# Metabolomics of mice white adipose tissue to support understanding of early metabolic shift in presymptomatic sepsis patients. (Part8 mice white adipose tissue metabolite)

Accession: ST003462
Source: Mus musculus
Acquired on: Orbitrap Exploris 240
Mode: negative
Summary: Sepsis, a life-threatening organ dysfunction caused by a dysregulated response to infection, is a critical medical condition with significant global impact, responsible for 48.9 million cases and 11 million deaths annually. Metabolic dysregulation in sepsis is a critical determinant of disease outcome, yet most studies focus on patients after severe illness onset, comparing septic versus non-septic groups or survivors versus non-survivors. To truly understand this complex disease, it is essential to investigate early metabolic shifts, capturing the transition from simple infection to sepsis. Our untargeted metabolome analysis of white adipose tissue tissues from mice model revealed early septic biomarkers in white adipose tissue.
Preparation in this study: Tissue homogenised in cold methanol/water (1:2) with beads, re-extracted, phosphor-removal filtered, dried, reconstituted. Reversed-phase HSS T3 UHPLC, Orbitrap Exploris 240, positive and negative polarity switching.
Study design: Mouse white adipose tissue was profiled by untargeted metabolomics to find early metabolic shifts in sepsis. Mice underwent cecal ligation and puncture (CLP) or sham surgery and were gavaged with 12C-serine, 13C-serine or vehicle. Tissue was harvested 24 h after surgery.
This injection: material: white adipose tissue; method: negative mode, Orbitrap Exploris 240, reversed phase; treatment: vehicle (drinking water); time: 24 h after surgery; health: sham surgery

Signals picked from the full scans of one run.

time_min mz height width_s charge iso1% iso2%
6.84 391.149 9.3e4 3 - - -
6.84 377.081 9.2e4 4 - - -
6.84 367.013 5.3e4 3 - - -
6.84 684.319 4.7e4 3 - - -
6.84 570.326 4.5e4 3 - - -
6.84 435.056 4.4e4 3 - - -
6.84 606.303 4.0e4 3 - - -
6.84 415.256 3.8e4 5 - - -
6.84 379.081 3.8e4 3 - - -
6.84 420.083 3.8e4 3 - - -
6.84 134.895 3.7e4 7 - - -
6.84 367.052 3.7e4 3 - - -
6.85 340.224 2.0e5 3 - - -
6.85 499.239 1.7e5 3 1 24 -
6.85 300.193 1.4e5 3 - - -
6.85 236.979 9.3e4 5 - - -
6.85 421.223 8.5e4 3 - - -
6.85 230.140 8.1e4 3 - - -
6.85 385.246 7.7e4 3 - - -
6.85 448.241 6.5e4 3 - - -
6.85 345.143 6.2e4 3 - - -
6.85 431.251 6.2e4 3 - - -
6.85 445.068 4.0e4 3 - - -
6.87 301.914 9.8e4 3 - - -
6.87 357.948 9.8e4 3 - - -
6.87 311.943 9.6e4 3 - - -
6.87 498.341 9.4e4 3 - - -
6.87 329.953 8.4e4 3 - - -
6.87 347.919 7.9e4 3 - - -
6.87 515.234 5.3e4 6 - - -
6.87 328.995 5.1e4 3 - - -
6.87 152.978 4.5e4 79 - - -
6.87 454.218 4.1e4 3 - - -
6.89 371.230 1.1e5 5 - - -
6.89 443.251 4.4e4 5 - - -
6.89 179.035 4.0e4 4 - - -
6.90 289.141 2.7e5 3 - - -
6.90 357.128 2.4e5 3 1 16 -
6.90 362.209 2.0e5 3 - - -
6.90 243.135 1.5e5 3 - - -
6.90 357.214 1.4e5 3 1 18 -
6.90 485.223 7.0e4 4 - - -
6.90 198.114 6.5e4 4 - - -
6.90 279.112 5.9e4 3 - - -
6.90 405.214 5.6e4 4 - - -
6.90 476.202 4.2e4 3 - - -
6.91 330.204 1.8e5 3 - - -
6.91 346.181 1.4e5 3 - - -
6.91 314.209 1.4e5 3 - - -
6.91 454.267 1.4e5 3 - - -
6.91 444.197 7.0e4 5 - - -
6.91 131.071 6.1e4 7 - - -
6.91 460.174 5.4e4 3 - - -
6.91 401.241 4.7e4 7 - - -
6.91 617.332 3.9e4 3 - - -
6.92 300.193 2.2e5 3 - - -
6.92 516.287 1.7e5 3 1 31 -
6.92 456.063 1.0e5 3 - - -
6.92 786.435 6.3e4 3 - - -
6.92 446.034 5.8e4 3 - - -
6.92 564.318 3.6e4 3 - - -
6.93 316.167 2.5e5 3 - - -
6.93 348.193 2.4e5 3 1 20 -
6.93 360.196 1.3e5 3 - - -
6.93 462.186 4.6e4 5 - - -
6.94 274.166 8.6e4 2 - - -
6.94 547.239 8.1e4 3 - - -
6.94 102.934 4.9e4 5 - - -
6.94 245.887 4.2e4 37 - - -
6.94 558.218 3.8e4 3 2 52 -
6.95 384.175 1.9e5 3 - - -
6.95 433.246 9.9e4 3 - - -
6.95 333.178 9.5e4 3 - - -
6.95 316.187 5.9e4 3 - - -
6.95 406.235 5.2e4 3 - - -
6.95 270.182 4.8e4 3 - - -
6.95 306.159 4.5e4 3 - - -
6.95 154.974 4.4e4 70 - - -
6.97 378.203 7.7e4 5 - - -
6.97 487.306 6.9e4 3 - - -
6.97 514.326 6.7e4 3 - - -
6.97 202.109 5.2e4 3 - - -
6.97 389.162 4.8e4 3 - - -
6.97 565.322 4.6e4 4 - - -
6.97 178.880 3.8e4 57 - - -
6.98 527.270 9.7e4 5 1 25 -
6.98 549.218 9.3e4 3 - - -
6.98 471.204 5.6e4 3 - - -
6.98 391.199 5.2e4 3 - - -
6.98 476.273 4.5e4 4 - - -
6.98 459.283 4.0e4 4 - - -
6.98 112.990 4.0e4 9 - - -
6.99 364.188 1.2e5 3 - - -
6.99 344.219 7.8e4 6 - - -
6.99 435.225 5.9e4 3 - - -
6.99 413.277 5.7e4 3 - - -
6.99 236.093 4.1e4 3 - - -
7.00 456.233 2.0e5 4 1 19 -
7.00 172.098 1.5e5 2 - - -
7.00 334.177 1.4e5 3 - - -
7.00 127.076 1.4e5 3 - - -
7.00 280.952 1.3e5 4 - - -
7.00 318.192 1.2e5 3 - - -
7.00 196.025 8.8e4 3 - - -
7.00 245.096 8.5e4 3 - - -
7.00 378.216 7.2e4 3 - - -
7.00 676.318 5.5e4 3 - - -
7.00 405.235 4.2e4 7 - - -
7.01 350.151 1.1e5 3 - - -
7.01 199.043 9.9e4 3 - - -
7.01 397.246 9.4e4 3 - - -
7.01 358.198 8.8e4 3 - - -
7.01 103.040 6.7e4 4 - - -
7.01 163.040 4.9e4 3 - - -
7.01 111.082 4.9e4 3 - - -
7.01 500.310 3.9e4 3 - - -
7.02 644.345 8.4e4 3 - - -
7.02 137.024 5.5e4 3 - - -
7.03 180.989 1.6e5 3 - - -
7.03 783.874 5.4e4 5 2 80 -
7.04 374.211 1.7e5 5 1 18 -
7.04 488.205 8.7e4 4 - - -
7.04 274.112 6.0e4 3 - - -
7.04 241.054 5.5e4 5 - - -
7.05 224.895 6.3e4 15 - - -
7.05 157.087 5.8e4 4 - - -
7.05 334.036 5.8e4 3 - - -
7.05 333.156 4.1e4 7 - - -
7.07 421.223 2.0e5 3 - - -
7.07 557.331 1.9e5 3 1 20 -
7.07 490.218 1.7e5 3 - - -
7.07 448.242 1.5e5 3 - - -
7.07 431.251 1.3e5 2 - - -
7.07 392.183 1.1e5 3 - - -
7.07 385.246 1.1e5 3 - - -
7.07 487.306 7.0e4 3 - - -
7.07 514.325 6.4e4 3 - - -
7.07 201.113 5.9e4 4 - - -
7.07 364.188 5.6e4 3 - - -
7.07 102.934 5.3e4 4 - - -
7.07 134.988 5.0e4 10 - - -
7.08 182.989 7.9e4 9 - - -
7.08 217.108 6.6e4 5 - - -
7.08 285.080 6.3e4 3 - - -
7.08 412.201 3.8e4 3 - - -
7.09 255.088 8.3e4 3 - - -
7.09 304.025 3.9e4 3 - - -
7.10 230.986 1.4e5 3 - - -
7.10 561.254 5.6e4 4 - - -
7.10 175.098 4.8e4 3 - - -
7.10 294.982 4.8e4 3 - - -
7.10 483.239 3.9e4 3 - - -
7.11 257.103 3.9e4 3 - - -
7.12 627.355 9.6e4 3 - - -
7.13 200.129 4.2e4 3 - - -
7.13 357.259 3.7e4 7 - - -
7.14 253.145 5.3e4 3 - - -
7.16 243.124 8.1e4 5 - - -
7.16 213.015 4.7e4 6 - - -
7.17 356.255 2.0e5 7 - - -
7.17 486.207 1.3e5 3 - - -
7.17 498.330 9.0e4 3 - - -
7.17 470.249 7.4e4 7 - - -
7.17 343.140 7.2e4 3 - - -
7.17 435.209 3.9e4 3 - - -
7.18 376.224 1.7e5 3 - - -
7.18 490.217 5.5e4 3 - - -
7.19 415.235 1.0e5 3 - - -
7.19 195.103 7.3e4 3 - - -
7.19 151.113 5.6e4 3 - - -
7.19 398.191 4.9e4 3 - - -
7.19 219.066 3.8e4 3 - - -
7.20 504.233 8.9e4 3 - - -
7.21 335.111 1.0e5 3 - - -
7.23 375.166 3.7e4 8 - - -
7.24 183.005 1.5e5 3 - - -
7.24 167.108 7.0e4 4 - - -
7.24 360.239 6.3e4 3 - - -
7.24 230.986 5.4e4 3 - - -
7.25 185.082 1.8e5 4 - - -
7.25 121.029 5.8e4 10 - - -
7.27 249.032 1.6e5 3 - - -
7.27 243.124 1.0e5 4 - - -
7.27 611.414 6.3e4 3 - - -
7.28 299.935 1.9e5 3 - - -
7.28 270.020 7.4e4 3 - - -
7.28 301.931 6.2e4 3 - - -
7.28 455.324 4.1e4 3 - - -
7.29 241.039 2.5e5 3 - - -
7.29 339.956 2.2e5 3 1 13 -
7.29 125.097 1.7e5 3 - - -
7.29 332.020 1.0e5 3 - - -
7.29 209.079 9.3e4 3 - - -
7.29 329.927 8.8e4 2 - - -
7.29 224.027 8.2e4 3 - - -
7.29 287.023 7.6e4 3 - - -
7.29 225.025 7.1e4 3 - - -
7.29 299.096 5.9e4 3 - - -
7.29 328.026 5.7e4 3 - - -
7.29 710.409 4.7e4 3 - - -
